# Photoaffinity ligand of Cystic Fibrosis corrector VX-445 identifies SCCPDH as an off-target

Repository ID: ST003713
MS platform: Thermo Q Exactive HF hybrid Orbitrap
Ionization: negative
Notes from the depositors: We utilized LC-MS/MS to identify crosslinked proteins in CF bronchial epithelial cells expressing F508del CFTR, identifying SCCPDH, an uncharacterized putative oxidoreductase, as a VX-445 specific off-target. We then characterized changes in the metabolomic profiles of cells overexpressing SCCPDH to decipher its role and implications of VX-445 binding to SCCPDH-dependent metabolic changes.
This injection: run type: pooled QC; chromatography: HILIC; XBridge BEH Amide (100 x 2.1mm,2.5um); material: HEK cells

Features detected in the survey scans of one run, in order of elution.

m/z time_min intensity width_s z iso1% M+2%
319.002 5.92 2.6e4 28 - - -
405.105 5.92 2.5e4 4 - - -
84.009 5.92 2.3e4 23 - - -
519.098 5.93 2.8e4 4 1 23 -
405.017 5.93 2.6e4 29 - - -
316.041 5.93 1.3e5 5 1 13 -
129.975 5.93 4.9e4 4 - - -
157.011 5.94 3.5e4 3 - - -
384.029 5.94 1.1e5 3 1 17 -
192.109 5.95 1.0e5 8 - - -
452.017 5.95 9.1e4 3 1 23 -
520.004 5.95 6.5e4 3 1 28 -
406.011 5.95 2.4e4 3 1 38 -
208.072 5.95 2.4e4 24 - - -
184.059 5.96 7.1e4 7 - - -
591.984 5.96 2.6e4 4 - - -
587.992 5.96 5.9e4 3 1 19 -
655.980 5.96 4.9e4 4 1 20 -
396.072 5.96 2.4e4 7 - - -
723.968 5.96 4.8e4 4 1 20 -
600.035 5.96 3.1e4 6 - - -
532.047 5.96 2.6e4 6 - - -
116.071 5.98 1.2e5 11 - - -
791.955 5.98 2.6e4 4 - - -
668.023 5.98 3.0e4 5 - - -
736.011 5.98 2.8e4 6 - - -
832.424 5.99 3.4e4 4 - - -
730.442 5.99 3.3e4 4 - - -
659.972 5.99 2.4e4 5 - - -
760.411 5.99 2.3e4 4 - - -
828.397 5.99 2.6e4 5 2 52 -
124.121 6.00 1.7e5 12 - - -
900.412 6.00 3.2e4 3 - - -
794.404 6.00 2.7e4 4 - - -
726.417 6.00 2.6e4 4 - - -
328.084 6.00 2.4e4 7 - - -
116.071 6.01 1.2e5 5 - - -
798.430 6.01 3.4e4 4 - - -
764.436 6.01 2.9e4 4 - - -
124.121 6.01 1.7e5 1 - - -
866.418 6.01 3.1e4 4 - - -
934.405 6.01 2.4e4 5 - - -
696.448 6.03 2.5e4 5 - - -
124.121 6.04 1.6e5 3 - - -
191.994 6.06 1.5e5 3 - - -
623.394 6.06 3.6e4 7 - - -
798.908 6.06 2.3e4 3 - - -
691.382 6.07 7.0e4 11 - - -
997.894 6.08 4.1e4 10 - - -
589.902 6.09 9.2e4 13 - - -
725.409 6.09 8.6e4 9 - - -
522.915 6.09 3.5e4 12 - - -
181.976 6.09 5.6e4 9 - - -
895.346 6.09 5.6e4 9 1 20 -
793.899 6.09 3.7e4 8 - - -
861.351 6.10 7.6e4 7 - - -
861.887 6.10 4.9e4 8 - - -
759.905 6.10 4.2e4 8 - - -
963.867 6.10 4.4e4 7 2 60 -
1031.320 6.10 3.8e4 6 2 69 -
827.926 6.10 3.0e4 2 - - -
962.831 6.10 1.4e5 10 - - -
759.370 6.10 7.9e4 10 2 51 -
1030.818 6.10 7.7e4 9 1 34 -
691.415 6.10 7.0e4 9 - - -
453.993 6.10 5.3e4 8 - - -
725.911 6.10 3.5e4 5 - - -
318.018 6.10 3.1e4 8 - - -
1002.335 6.10 2.9e4 10 - - -
861.385 6.11 1.2e5 10 - - -
318.952 6.11 5.6e4 8 - - -
590.903 6.11 3.5e4 11 - - -
1031.888 6.11 2.8e4 5 - - -
996.825 6.11 1.8e5 7 - - -
725.376 6.11 8.6e4 7 2 96 -
827.358 6.11 8.0e4 8 - - -
929.340 6.11 5.7e4 6 2 83 -
1019.487 6.11 5.3e4 3 - - -
1042.149 6.11 4.4e4 3 - - -
894.843 6.12 2.1e5 9 - - -
622.892 6.12 1.2e5 8 1 11 -
827.391 6.12 1.1e5 9 - - -
657.388 6.12 6.6e4 7 2 114 -
929.874 6.12 4.2e4 6 - - -
1031.855 6.12 2.9e4 4 - - -
951.834 6.12 2.4e4 6 - - -
895.378 6.12 1.1e5 10 - - -
793.364 6.12 8.0e4 8 2 75 -
963.333 6.12 5.8e4 7 - - -
974.162 6.12 4.2e4 5 - - -
1036.329 6.12 3.1e4 2 - - -
862.387 6.12 2.6e4 6 - - -
963.365 6.13 8.6e4 8 - - -
589.969 6.13 6.8e4 12 - - -
182.977 6.13 2.5e4 8 - - -
997.158 6.13 2.4e4 5 3 101 -
929.372 6.13 9.3e4 8 - - -
1031.353 6.13 5.8e4 7 - - -
951.500 6.13 4.2e4 3 - - -
339.009 6.13 2.5e4 70 - - -
759.403 6.13 9.3e4 10 - - -
997.326 6.13 4.8e4 7 2 79 -
861.853 6.13 4.8e4 9 - - -
974.520 6.13 2.6e4 2 - - -
928.837 6.14 2.3e5 10 - - -
657.957 6.14 6.3e4 11 1 19 -
895.880 6.14 5.5e4 6 - - -
895.847 6.14 4.2e4 4 - - -
657.422 6.14 4.2e4 4 - - -
896.381 6.14 2.6e4 6 - - -
84.991 6.14 2.4e4 9 - - -
182.043 6.14 8.2e4 9 - - -
827.892 6.14 5.3e4 4 - - -
521.981 6.14 5.1e4 10 - - -
386.006 6.14 4.8e4 8 - - -
963.901 6.14 3.4e4 4 - - -
895.913 6.14 3.2e4 4 - - -
963.834 6.14 2.8e4 6 - - -
793.397 6.15 1.1e5 10 - - -
114.055 6.15 1.1e5 11 - - -
725.944 6.15 7.8e4 11 - - -
861.920 6.15 6.7e4 11 - - -
112.988 6.15 6.2e4 4 - - -
259.982 6.15 5.2e4 11 - - -
968.844 6.16 2.4e4 2 - - -
832.869 6.16 2.3e4 4 - - -
181.071 6.16 2.3e5 2 - - -
191.994 6.16 2.0e5 11 - - -
997.359 6.16 8.0e4 7 - - -
832.367 6.16 5.1e4 11 - - -
79.957 6.16 3.0e4 9 - - -
934.884 6.16 2.6e4 4 - - -
929.907 6.17 6.0e4 10 - - -
934.349 6.17 4.3e4 6 1 19 -
113.007 6.17 3.6e4 3 - - -
900.889 6.17 3.2e4 5 - - -
793.932 6.17 7.4e4 11 - - -
764.379 6.17 4.8e4 4 1 22 -
866.361 6.17 4.3e4 8 1 46 -
968.877 6.17 2.9e4 10 - - -
1002.871 6.17 2.5e4 6 - - -
730.920 6.17 2.3e4 3 - - -
798.373 6.17 4.7e4 5 - - -
696.391 6.17 2.8e4 4 2 50 -
900.354 6.18 5.0e4 8 - - -
968.341 6.18 3.4e4 4 1 27 -
126.002 6.18 7.8e4 12 - - -
730.385 6.19 4.4e4 6 - - -
871.871 6.19 3.7e4 4 - - -
832.902 6.19 3.2e4 3 - - -
798.908 6.19 3.1e4 3 2 57 -
803.884 6.19 5.9e4 4 1 16 -
152.119 6.19 5.3e4 2 - - -
134.046 6.19 2.4e4 94 - - -
866.896 6.20 3.3e4 5 - - -
735.896 6.20 5.8e4 6 1 18 -
215.159 6.21 2.0e5 6 - - -
667.908 6.21 7.3e4 6 - - -
152.119 6.21 6.5e4 4 - - -
599.920 6.21 8.7e4 6 1 13 -
179.055 6.22 1.3e5 2 - - -
395.957 6.22 1.0e5 11 - - -
531.932 6.22 9.4e4 5 1 11 -
463.944 6.22 9.4e4 5 1 8 -
623.085 6.22 3.0e4 4 - - -
759.062 6.22 2.4e4 4 - - -
208.072 6.23 2.6e4 24 - - -
327.970 6.23 8.7e4 14 - - -
555.098 6.23 3.7e4 3 - - -
183.075 6.24 3.4e4 8 - - -
487.110 6.24 3.6e4 4 - - -
419.122 6.25 3.3e4 6 - - -
157.011 6.27 2.6e4 34 - - -
163.061 6.27 3.3e4 8 - - -
271.104 6.28 6.8e4 6 1 12 -
462.879 6.28 2.5e4 14 - - -
123.901 6.28 2.9e4 12 - - -
295.065 6.29 5.3e4 7 - - -
254.926 6.30 2.9e4 37 - - -
244.067 6.30 3.6e4 6 - - -
217.048 6.31 1.9e5 6 - - -
219.045 6.31 6.3e4 6 1 9 -
326.903 6.31 5.2e4 37 - - -
134.865 6.31 5.9e4 7 - - -
102.957 6.32 3.5e4 37 - - -
134.864 6.32 9.4e4 8 - - -
132.867 6.33 1.7e5 8 - - -
394.891 6.33 5.9e4 38 - - -
136.862 6.33 4.5e4 8 - - -
258.916 6.37 2.8e4 37 - - -
120.012 6.47 2.5e4 8 - - -
143.034 6.47 2.9e4 8 - - -
101.024 6.48 3.9e4 10 - - -
226.065 6.48 2.3e4 9 - - -
105.019 6.48 2.8e4 11 - - -
242.052 6.49 7.2e4 9 - - -
269.088 6.49 6.1e4 9 1 12 -
119.034 6.49 5.3e4 9 - - -
217.030 6.49 9.7e4 9 1 8 -
293.049 6.49 5.1e4 19 - - -
113.024 6.49 4.9e4 8 - - -
71.014 6.50 4.5e4 8 - - -
161.045 6.51 4.6e4 9 - - -
164.956 6.52 3.2e4 37 - - -
514.673 6.57 6.3e4 7 - - -
515.175 6.59 2.8e4 7 - - -
129.975 6.62 4.7e4 37 - - -
211.001 6.64 6.9e4 9 - - -
134.865 6.66 5.8e4 22 - - -
146.938 6.67 7.7e4 47 - - -
261.073 6.68 3.2e4 5 - - -
245.043 6.72 3.5e4 7 - - -
190.928 6.78 1.4e5 40 1 3 -
132.867 6.79 2.0e5 21 - - -
134.864 6.79 9.9e4 21 - - -
303.083 6.82 1.1e5 5 - - -
136.862 6.82 5.7e4 20 - - -
299.098 6.82 2.9e4 8 - - -
325.065 6.84 4.3e4 4 1 13 -
285.073 6.84 2.5e4 5 - - -
146.965 6.85 6.3e4 20 - - -
334.025 6.88 2.7e4 2 - - -
266.037 6.88 3.4e4 2 - - -
302.099 6.88 2.5e4 6 - - -
188.020 6.89 2.4e4 4 - - -
198.049 6.89 2.1e5 7 1 6 -
215.040 6.89 4.8e4 3 - - -
351.101 6.89 4.7e4 3 - - -
229.987 6.89 3.9e4 8 - - -
250.021 6.89 2.8e4 4 - - -
429.044 6.89 2.4e4 2 - - -
436.165 6.90 4.2e4 4 - - -
361.057 6.91 2.9e4 7 - - -
545.253 6.92 3.6e4 8 1 25 -
446.121 6.93 3.1e4 6 - - -
107.025 6.94 5.4e4 126 - - -
284.117 6.94 2.6e4 7 - - -
676.323 6.95 2.8e4 8 - - -
133.013 6.96 1.6e5 3 - - -
112.051 6.96 1.2e5 3 - - -
785.412 6.96 5.3e4 6 - - -
392.201 6.96 8.0e4 7 - - -
261.064 6.96 4.0e4 7 - - -
131.058 6.96 3.6e4 7 - - -
523.271 6.97 4.0e4 7 1 18 -
916.482 6.97 2.3e4 5 1 38 -
84.009 6.97 2.6e4 24 - - -
112.051 6.98 1.4e5 1 1 6 -
110.984 6.98 8.9e4 1 - - -
78.959 6.98 9.9e4 2 - - -
654.341 6.98 7.5e4 7 - - -
261.132 6.99 1.7e5 7 - - -
274.974 6.99 4.0e4 5 - - -
226.083 7.00 9.9e4 5 1 11 -
123.901 7.00 2.8e4 15 - - -
124.007 7.01 4.3e4 4 - - -
149.045 7.01 2.4e4 6 - - -
105.019 7.01 4.8e4 7 - - -
341.004 7.01 3.9e4 25 - - -
635.264 7.02 3.2e4 3 - - -
188.998 7.02 2.6e4 18 - - -
487.020 7.03 2.4e4 6 - - -
170.987 7.03 4.7e4 18 - - -
401.005 7.03 2.6e4 17 - - -
391.001 7.03 2.3e4 24 - - -
373.124 7.03 4.3e4 4 - - -
373.010 7.03 3.5e4 18 - - -
368.161 7.03 3.1e4 3 - - -
526.176 7.03 2.9e4 3 - - -
499.231 7.03 2.4e4 4 - - -
242.055 7.04 5.0e4 4 - - -
337.044 7.04 2.8e4 5 - - -
611.224 7.04 2.3e4 3 - - -
115.003 7.04 5.9e4 7 - - -
185.006 7.04 4.8e4 7 - - -
390.143 7.04 3.7e4 5 - - -
233.930 7.04 2.5e4 7 - - -
136.861 7.04 2.4e4 13 - - -
134.865 7.05 1.2e5 8 - - -
92.996 7.05 9.9e4 11 - - -
267.010 7.05 4.4e4 7 - - -
191.019 7.05 4.3e4 5 - - -
273.017 7.05 3.9e4 8 - - -
485.117 7.05 3.2e4 3 - - -
299.016 7.05 2.8e4 7 - - -
305.079 7.05 2.8e4 6 - - -
399.010 7.05 2.4e4 9 - - -
187.941 7.05 1.9e5 7 - - -
232.932 7.05 8.9e4 6 1 16 -
188.981 7.05 4.6e4 8 - - -
390.870 7.05 3.5e4 8 - - -
349.013 7.05 2.9e4 8 - - -
186.933 7.05 2.8e4 5 - - -
223.000 7.05 2.7e4 32 - - -
447.027 7.05 2.3e4 7 - - -
134.864 7.06 2.0e5 31 - - -
264.037 7.06 8.3e4 4 - - -
220.988 7.06 4.6e4 7 - - -
285.001 7.06 4.3e4 7 - - -
229.937 7.06 3.7e4 6 - - -
349.084 7.06 1.9e5 4 1 10 7
136.862 7.06 1.1e5 6 - - -
360.072 7.06 5.9e4 6 - - -
138.984 7.06 5.9e4 7 - - -
497.173 7.06 4.1e4 4 - - -
217.013 7.06 3.5e4 6 - - -
128.996 7.06 3.0e4 9 - - -
249.019 7.06 2.7e4 7 - - -
597.110 7.06 2.4e4 3 - - -
287.052 7.07 1.6e5 6 1 14 -
202.997 7.07 8.1e4 8 - - -
472.064 7.07 3.4e4 3 - - -
378.019 7.07 3.0e4 4 - - -
405.017 7.07 2.6e4 17 - - -
381.019 7.07 2.6e4 7 - - -
475.190 7.07 2.3e4 3 - - -
302.052 7.07 3.5e4 6 - - -
317.007 7.07 3.1e4 9 - - -
233.970 7.07 2.9e4 8 - - -
320.062 7.07 1.3e5 6 1 15 -
371.066 7.07 7.5e4 4 - - -
334.971 7.08 3.9e4 3 - - -
334.998 7.08 2.5e4 9 - - -
483.059 7.08 2.5e4 3 - - -
251.913 7.08 6.1e4 4 - - -
235.003 7.08 5.9e4 8 - - -
190.951 7.08 4.3e4 4 - - -
303.083 7.08 3.6e4 6 - - -
367.004 7.08 2.6e4 9 - - -
212.933 7.08 2.3e4 7 - - -
252.994 7.09 4.1e4 6 - - -
244.960 7.09 1.5e5 7 - - -
356.952 7.10 7.6e4 4 - - -
208.962 7.10 3.2e4 7 - - -
468.945 7.10 2.9e4 4 - - -
106.041 7.10 4.5e4 2 - - -
490.927 7.10 2.6e4 4 - - -
378.934 7.11 4.5e4 5 - - -
312.947 7.12 3.1e4 7 - - -
217.119 7.13 3.5e4 6 - - -
178.972 7.14 8.3e4 9 - - -
210.910 7.14 2.9e4 8 - - -
485.202 7.14 2.3e4 5 1 23 -
230.944 7.16 3.2e4 13 - - -
434.215 7.18 3.2e4 6 1 24 -
373.209 7.18 1.3e5 6 1 18 -
127.051 7.21 6.7e4 5 - - -
374.094 7.26 7.4e4 4 1 12 -
146.965 7.26 6.7e4 12 - - -
347.075 7.27 4.9e4 5 1 19 34
231.098 7.28 1.6e5 5 - - -
430.157 7.28 1.2e5 4 - - -
192.033 7.28 6.3e4 6 - - -
171.077 7.28 2.9e4 6 - - -
215.103 7.28 6.6e4 5 - - -
319.002 7.28 2.8e4 14 - - -
305.023 7.28 2.3e4 14 - - -
437.023 7.29 2.4e4 16 - - -
333.018 7.29 2.4e4 14 - - -
252.994 7.29 2.9e4 14 - - -
194.988 7.29 2.8e4 16 - - -
252.025 7.30 9.9e4 8 - - -
327.005 7.30 9.4e4 8 - - -
337.034 7.30 6.7e4 8 - - -
203.028 7.30 2.0e5 8 - - -
291.029 7.30 5.6e4 8 - - -
245.921 7.30 2.9e4 11 - - -
275.065 7.30 2.6e4 7 - - -
383.015 7.30 2.4e4 19 - - -
378.037 7.31 8.0e4 5 - - -
260.094 7.31 7.9e4 7 1 14 -
235.003 7.31 5.2e4 14 - - -
185.006 7.31 4.8e4 14 - - -
290.021 7.31 4.0e4 7 - - -
152.996 7.31 3.3e4 15 - - -
304.984 7.31 3.0e4 7 - - -
215.949 7.31 3.0e4 6 - - -
127.000 7.31 2.9e4 13 - - -
180.989 7.31 2.7e4 13 - - -
238.010 7.31 7.1e4 10 - - -
243.923 7.31 4.3e4 11 - - -
256.985 7.31 3.8e4 7 - - -
226.995 7.31 3.6e4 16 - - -
387.026 7.31 2.5e4 14 - - -
412.087 7.31 2.3e4 3 - - -
327.079 7.32 8.4e4 9 - - -
259.979 7.32 7.7e4 7 1 22 -
72.009 7.32 6.2e4 6 - - -
478.074 7.32 4.7e4 8 - - -
146.987 7.32 3.1e4 19 - - -
332.032 7.32 2.8e4 5 - - -
468.199 7.32 2.5e4 4 - - -
78.959 7.32 2.3e5 9 - - -
291.007 7.32 5.0e4 14 - - -
216.027 7.32 4.6e4 9 - - -
159.077 7.32 4.0e4 5 - - -
202.997 7.32 1.0e5 14 - - -
237.109 7.32 8.1e4 6 - - -
230.043 7.32 6.3e4 6 - - -
207.946 7.32 6.2e4 11 - - -
